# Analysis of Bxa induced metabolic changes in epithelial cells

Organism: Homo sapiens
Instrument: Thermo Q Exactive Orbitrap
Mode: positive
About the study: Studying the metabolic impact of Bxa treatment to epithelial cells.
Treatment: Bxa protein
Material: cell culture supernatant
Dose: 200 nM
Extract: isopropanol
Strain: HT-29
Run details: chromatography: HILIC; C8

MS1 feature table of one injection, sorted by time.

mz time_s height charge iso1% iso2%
86.096 454 1.8e5 1 6 -
510.038 454 1.9e4 - - -
150.058 455 4.1e4 - - -
148.097 455 3.7e4 - - -
165.113 455 2.9e4 - - -
134.117 455 2.6e4 - - -
192.061 455 2.6e4 - - -
226.945 455 2.2e4 - - -
196.170 455 1.8e5 - - -
499.905 455 2.7e4 1 33 -
162.076 456 4.3e4 - - -
226.960 456 2.0e4 - - -
567.893 456 1.9e4 - - -
260.186 456 1.4e5 1 13 -
152.071 456 1.2e5 - - -
171.085 456 1.3e5 1 4 -
166.086 456 7.4e4 1 13 -
770.851 456 7.2e4 - - -
363.930 456 3.5e4 - - -
226.946 456 2.0e4 - - -
365.106 457 2.9e4 1 20 -
566.889 457 1.9e5 - - -
164.930 457 1.4e5 - - -
702.864 457 9.7e4 1 17 5
546.354 457 7.3e4 1 31 -
614.341 457 4.0e4 1 35 -
120.081 457 3.3e4 - - -
594.837 457 2.4e4 - - -
526.850 457 2.3e4 - - -
167.154 457 2.2e4 - - -
368.893 457 2.2e4 - - -
634.877 458 1.4e5 1 11 5
118.123 458 7.8e4 1 6 -
250.178 458 3.5e4 - - -
526.432 458 2.2e4 1 32 -
232.917 458 8.0e4 - - -
300.905 458 6.2e4 - - -
322.887 458 5.6e4 - - -
552.403 458 2.3e4 1 51 -
317.325 458 2.2e4 - - -
